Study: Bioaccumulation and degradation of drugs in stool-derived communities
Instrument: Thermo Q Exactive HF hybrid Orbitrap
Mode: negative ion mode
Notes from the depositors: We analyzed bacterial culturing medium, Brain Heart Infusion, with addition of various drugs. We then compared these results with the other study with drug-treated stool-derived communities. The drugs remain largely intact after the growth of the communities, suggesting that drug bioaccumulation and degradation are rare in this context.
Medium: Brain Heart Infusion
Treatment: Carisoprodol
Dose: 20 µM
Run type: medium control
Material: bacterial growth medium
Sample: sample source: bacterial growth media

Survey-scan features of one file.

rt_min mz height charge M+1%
2.25 290.104 3.2e5 - -
2.25 265.083 2.7e5 - -
2.25 172.957 1.7e5 - -
2.25 146.045 1.6e5 - -
2.26 245.114 1.1e6 - -
2.26 221.024 8.3e5 - -
2.26 328.094 7.6e5 - -
2.26 488.262 6.5e5 - -
2.26 334.178 6.1e5 - -
2.26 429.182 5.9e5 - -
2.26 247.049 5.8e5 - -
2.26 152.002 5.0e5 - -
2.26 370.154 4.8e5 - -
2.26 221.033 4.7e5 - -
2.26 164.797 4.5e5 - -
2.26 228.037 4.3e5 - -
2.26 231.098 4.3e5 - -
2.26 167.001 4.0e5 - -
2.26 423.181 3.8e5 - -
2.26 164.876 3.7e5 - -
2.26 254.067 3.5e5 - -
2.26 239.044 3.3e5 - -
2.26 320.102 3.3e5 - -
2.26 425.193 3.0e5 - -
2.26 449.181 2.7e5 - -
2.26 247.076 2.6e5 - -
2.26 459.159 2.5e5 - -
2.26 183.082 2.4e5 - -
2.26 247.039 2.3e5 - -
2.26 443.288 2.2e5 - -
2.26 267.075 1.3e5 - -
2.26 180.899 1.3e5 - -
2.27 405.155 1.3e6 - -
2.27 207.836 1.2e6 - -
2.27 369.178 1.1e6 - -
2.27 205.839 1.1e6 - -
2.27 252.057 8.3e5 - -
2.27 300.157 6.9e5 - -
2.27 366.180 6.6e5 - -
2.27 527.192 6.6e5 - -
2.27 215.067 5.6e5 - -
2.27 316.151 4.9e5 - -
2.27 164.002 4.7e5 - -
2.27 257.114 3.7e5 - -
2.27 442.231 3.6e5 - -
2.27 407.152 3.4e5 - -
2.27 322.118 3.1e5 - -
2.27 462.246 3.0e5 - -
2.27 495.206 2.5e5 - -
2.27 245.078 2.3e5 - -
2.27 386.157 2.2e5 - -
2.27 364.129 2.1e5 - -
2.27 299.016 1.7e5 - -
2.27 199.799 1.6e5 - -
2.27 421.204 8.1e5 - -
2.27 466.231 4.2e5 - -
2.27 352.945 3.0e5 - -
2.27 105.018 2.1e5 - -
2.28 68.995 9.1e5 - -
2.28 457.163 3.6e5 - -
2.28 95.807 3.0e5 - -
2.28 253.094 3.0e5 - -
2.28 415.202 2.5e5 - -
2.28 95.809 2.3e5 - -
2.29 238.004 1.1e6 - -
2.29 184.072 7.3e5 1 10
2.29 407.173 6.4e5 - -
2.29 551.320 4.7e5 - -
2.29 360.977 4.6e5 - -
2.29 208.114 3.9e5 - -
2.29 257.162 3.9e5 - -
2.29 249.088 3.6e5 - -
2.29 240.001 3.5e5 - -
2.29 196.072 3.3e5 - -
2.29 303.168 3.1e5 - -
2.29 310.002 2.5e5 - -
2.29 236.104 2.4e5 - -
2.29 321.966 2.3e5 - -
2.29 204.079 1.8e5 - -
2.29 417.226 1.2e6 1 27
2.29 490.079 5.7e5 - -
2.29 120.927 5.6e5 - -
2.29 241.038 5.5e5 - -
2.29 454.967 4.9e5 - -
2.29 451.068 4.5e5 - -
2.29 165.068 3.9e5 - -
2.29 535.030 3.8e5 - -
2.29 116.050 3.6e5 - -
2.29 210.077 3.6e5 - -
2.29 405.927 2.9e5 - -
2.29 325.000 2.5e5 - -
2.29 292.075 2.3e5 - -
2.29 551.153 2.2e5 - -
2.29 62.009 2.2e5 - -
2.29 62.008 2.1e5 - -
2.29 543.190 1.9e5 - -
2.29 164.663 1.7e5 - -
2.29 489.889 1.6e5 - -
2.29 323.963 1.3e5 - -
2.30 291.146 1.4e6 1 20
2.30 499.918 6.7e5 - -
2.30 242.078 4.8e5 - -
2.30 288.084 4.2e5 - -
2.30 238.131 3.2e5 - -
2.30 384.155 2.0e5 - -
2.30 538.929 2.0e5 - -
2.30 501.916 2.0e5 - -
2.30 375.108 1.7e5 - -
2.30 342.178 1.7e5 - -
2.30 312.193 1.4e5 - -
2.31 583.879 2.9e5 - -
2.31 667.841 2.1e5 - -
2.31 585.877 1.8e5 - -
2.31 291.099 9.9e5 - -
2.31 548.767 9.0e5 - -
2.31 397.246 6.2e5 1 23
2.31 431.230 5.3e5 1 20
2.31 370.815 3.8e5 - -
2.31 383.242 3.6e5 - -
2.31 337.152 3.5e5 - -
2.31 214.919 3.0e5 - -
2.31 716.691 2.4e5 - -
2.31 288.851 2.1e5 - -
2.31 375.060 2.0e5 - -
2.31 345.086 1.8e5 - -
2.31 211.062 1.7e5 - -
2.31 454.776 1.6e5 - -
2.31 245.093 1.4e5 - -
2.31 266.126 1.4e5 - -
2.32 464.805 1.4e6 1 8
2.32 261.124 1.3e6 - -
2.32 299.138 1.3e6 - -
2.32 363.179 1.0e6 - -
2.32 381.972 7.8e5 - -
2.32 197.066 7.5e5 1 6
2.32 247.112 7.2e5 - -
2.32 298.010 6.4e5 - -
2.32 409.184 5.4e5 1 19
2.32 425.205 5.2e5 1 20
2.32 550.765 4.4e5 - -
2.32 632.728 4.3e5 - -
2.32 286.854 4.2e5 - -
2.32 465.933 4.1e5 - -
2.32 410.170 3.3e5 - -
2.32 176.092 2.6e5 - -
2.32 634.727 2.5e5 - -
2.32 153.032 2.3e5 - -
2.32 633.857 2.0e5 - -
2.32 282.156 2.0e5 - -
2.32 131.084 1.8e5 - -
2.32 800.652 1.5e5 - -
2.32 718.689 1.4e5 - -
2.32 456.774 1.4e5 - -
2.32 300.135 1.3e5 - -
2.33 243.062 5.5e5 - -
2.33 200.067 4.3e5 - -
2.33 170.057 3.2e5 - -
2.33 549.894 3.1e5 - -
2.33 468.148 2.2e5 - -
2.33 372.813 1.8e5 - -
2.33 439.220 1.7e5 - -
2.33 211.082 1.7e5 - -
2.33 538.738 1.5e5 - -
2.34 224.115 2.8e5 - -
2.34 196.947 2.4e5 - -
2.34 181.073 1.4e5 - -
2.34 141.066 1.3e5 - -
2.34 310.151 1.1e6 - -
2.34 318.158 8.5e5 - -
2.34 429.218 4.8e5 1 18
2.34 364.163 3.3e5 - -
2.34 546.293 1.6e5 - -
2.35 311.102 9.5e5 1 14
2.35 293.151 7.3e5 1 20
2.35 332.165 5.3e5 1 15
2.35 333.178 5.1e5 - -
2.35 287.173 4.6e5 - -
2.35 498.203 1.8e5 - -
2.35 395.063 1.7e5 - -
2.36 185.045 4.0e5 - -
2.36 130.058 3.8e5 - -
2.36 237.099 3.3e5 - -
2.36 68.995 8.1e5 - -
2.36 357.215 5.6e5 - -
2.36 210.124 4.1e5 - -
2.36 362.176 3.6e5 - -
2.36 228.137 2.5e5 - -
2.36 455.288 1.6e5 - -
2.36 629.331 1.4e5 - -
2.36 260.071 1.4e5 - -
2.36 218.103 1.4e5 - -
2.36 232.119 1.3e5 - -
2.36 134.864 1.3e5 - -
2.37 265.989 1.1e6 - -
2.37 360.131 6.0e5 1 18
2.37 361.107 5.2e5 1 14
2.37 229.083 5.1e5 - -
2.37 210.088 5.0e5 - -
2.37 336.170 4.7e5 - -
2.37 267.986 3.8e5 - -
2.37 491.194 3.5e5 - -
2.37 180.899 2.8e5 - -
2.37 194.012 2.6e5 - -
2.37 229.049 2.1e5 - -
2.37 385.246 2.1e5 - -
2.37 424.122 1.8e5 - -
2.37 147.066 1.8e5 - -
2.37 136.909 1.5e5 - -
2.37 239.078 1.5e5 - -
2.37 492.257 1.5e5 - -
2.37 279.099 1.5e5 - -
2.37 346.162 1.5e5 - -
2.37 415.256 1.4e5 - -
2.37 94.980 1.3e5 - -
2.37 359.979 1.3e5 - -
2.38 113.024 1.3e6 1 4
2.38 527.247 1.1e6 1 26
2.38 266.088 1.1e6 - -
2.38 71.013 9.4e5 - -
2.38 256.059 8.4e5 - -
2.38 143.034 7.6e5 - -
2.38 254.067 7.4e5 1 14
2.38 364.188 6.3e5 1 16
2.38 448.230 5.2e5 - -
2.38 406.105 5.1e5 - -
2.38 350.172 4.9e5 1 23
2.38 201.088 4.9e5 - -
2.38 480.257 4.7e5 1 26
2.38 348.160 4.5e5 - -
2.38 61.987 4.2e5 - -
2.38 401.241 4.1e5 - -
2.38 377.193 4.1e5 - -
2.38 128.071 4.0e5 - -
2.38 220.082 3.7e5 - -
2.38 284.071 3.5e5 - -
2.38 360.099 3.4e5 - -
2.38 172.061 3.3e5 - -
2.38 334.177 3.2e5 - -
2.38 356.138 3.1e5 - -
2.38 275.089 3.0e5 - -
2.38 258.056 2.9e5 - -
2.38 272.125 2.9e5 - -
2.38 274.023 2.8e5 - -
2.38 537.305 2.8e5 - -
2.38 242.052 2.6e5 - -
2.38 149.045 2.5e5 - -
2.38 399.189 2.5e5 - -
2.38 454.268 2.4e5 - -
2.38 240.099 2.2e5 - -
2.38 235.072 2.1e5 - -
2.38 94.994 2.1e5 - -
2.38 389.182 2.0e5 - -
2.38 352.164 2.0e5 - -
2.38 317.021 1.8e5 - -
2.38 461.241 1.7e5 - -
2.38 409.165 1.7e5 - -
2.38 338.167 1.6e5 - -
2.38 429.272 1.5e5 - -
2.38 289.141 1.5e5 - -
2.38 355.163 1.4e5 - -
2.38 687.421 1.3e5 - -
2.38 284.125 1.5e6 1 13
2.38 296.099 9.7e5 1 10
2.38 120.037 9.0e5 - -
2.38 551.284 7.1e5 1 27
2.38 189.040 6.2e5 - -
2.38 545.283 6.0e5 1 27
2.38 364.128 5.3e5 1 16
2.38 201.124 5.1e5 - -
2.38 366.046 4.9e5 - -
2.38 283.069 4.1e5 - -
2.38 819.427 4.0e5 1 45
2.38 313.114 3.4e5 - -
2.38 371.230 3.4e5 - -
2.38 354.126 3.2e5 - -
2.38 395.167 3.0e5 - -
2.38 615.315 2.4e5 - -
2.38 501.305 2.3e5 - -
2.38 231.098 2.1e5 - -
2.38 243.146 1.7e5 - -
2.38 74.024 1.7e5 - -
2.38 159.029 1.5e5 - -
2.38 356.123 1.4e5 - -
2.39 427.176 1.5e6 1 20
2.39 174.040 1.1e6 1 10
2.39 393.200 7.8e5 - -
2.39 279.135 7.6e5 1 17
2.39 356.183 6.3e5 - -
2.39 202.072 4.7e5 - -
2.39 399.164 4.2e5 - -
2.39 387.150 3.9e5 - -
2.39 324.193 3.3e5 - -
2.39 453.236 2.8e5 - -
2.39 246.088 1.7e5 - -
2.39 440.252 1.6e5 - -
2.39 152.048 1.6e5 - -
2.40 188.056 9.6e5 - -
2.40 241.094 4.9e5 - -
2.40 298.177 2.5e5 - -
2.40 119.040 2.4e5 - -
2.40 367.155 2.4e5 - -
2.40 264.055 1.9e5 - -
2.40 420.236 1.9e5 - -
2.41 190.928 7.8e5 - -
2.41 226.131 6.2e5 - -
2.41 146.938 4.0e5 - -
2.41 534.297 3.8e5 - -
2.41 514.325 2.4e5 - -
2.41 137.986 2.4e5 - -
2.41 253.119 1.9e5 - -
2.41 525.305 1.8e5 - -
2.41 272.137 1.5e5 - -
2.41 573.362 1.4e6 1 24
2.41 502.325 1.0e6 - -
2.41 633.326 4.2e5 1 39
2.41 100.003 2.0e5 - -
2.42 310.078 9.9e5 1 11
2.42 728.346 7.5e5 1 43
2.42 157.061 3.9e5 - -
2.42 335.183 3.7e5 - -
2.42 417.199 3.2e5 - -
2.42 368.120 2.4e5 - -
2.42 329.133 1.7e5 - -
2.42 242.187 1.4e5 - -
2.42 71.544 1.4e5 - -
2.42 140.071 1.3e5 - -
2.42 71.545 1.3e5 - -
2.43 219.044 8.1e5 - -
2.43 349.173 2.7e5 - -
2.43 447.246 2.6e5 - -
2.43 399.108 2.2e5 - -
2.43 374.087 2.0e5 - -
2.43 484.278 2.0e5 - -
2.43 337.126 1.9e5 - -
2.43 251.117 1.6e5 - -
2.44 387.225 9.5e5 1 21
2.44 146.045 8.0e5 - -
2.44 98.024 3.9e5 - -
2.44 367.105 3.7e5 - -
2.44 241.083 3.6e5 - -
2.44 370.137 3.3e5 - -
2.44 836.433 2.1e5 - -
2.44 260.078 1.7e5 - -
2.44 413.241 1.6e5 - -
2.44 185.093 1.5e5 - -
2.44 326.109 1.5e5 - -
2.44 126.055 1.4e5 - -
2.44 369.215 1.3e5 - -
2.44 73.029 1.3e5 - -
2.44 293.974 8.9e5 - -
2.44 393.188 8.3e5 - -
2.44 448.231 7.4e5 1 20
2.44 355.162 7.2e5 1 19
2.44 301.141 7.0e5 - -
2.44 201.051 5.2e5 - -
2.44 176.002 4.7e5 - -
2.44 335.074 4.5e5 - -
2.44 369.178 4.3e5 1 14
2.44 343.199 4.0e5 1 24
2.44 351.060 4.0e5 - -
2.44 397.020 4.0e5 - -
2.44 273.088 3.8e5 - -
2.44 516.250 3.6e5 - -
2.44 274.120 3.4e5 - -
2.44 147.029 3.4e5 - -
2.44 513.304 2.9e5 - -
2.44 193.073 2.9e5 - -
2.44 201.088 2.9e5 - -
2.44 157.025 2.7e5 - -
2.44 471.283 2.7e5 - -
2.44 294.083 2.5e5 - -
2.44 237.099 2.5e5 - -
2.44 457.183 2.3e5 - -
2.44 272.125 2.1e5 - -
2.44 469.231 2.0e5 - -
2.44 240.099 2.0e5 - -
2.44 391.139 2.0e5 - -
2.44 243.099 1.9e5 - -
2.44 273.109 1.8e5 - -
2.44 113.008 1.8e5 - -
2.44 255.099 1.7e5 - -
2.44 179.101 1.6e5 - -
2.44 70.029 1.6e5 - -
2.44 419.207 1.6e5 - -
2.44 334.978 1.6e5 - -
2.44 214.072 1.5e5 - -
2.44 337.089 1.5e5 - -
2.44 387.061 1.5e5 - -
2.44 373.173 1.5e5 - -
2.44 445.213 1.5e5 - -
2.44 405.155 1.5e5 - -
2.44 256.059 1.4e5 - -
2.44 406.198 1.4e5 - -
2.44 357.178 1.3e5 - -
2.45 113.024 1.3e6 - -
2.45 187.072 1.2e6 - -
2.45 231.098 1.1e6 - -
2.45 287.125 1.0e6 1 13
2.45 68.995 1.0e6 - -
2.45 242.052 9.7e5 - -
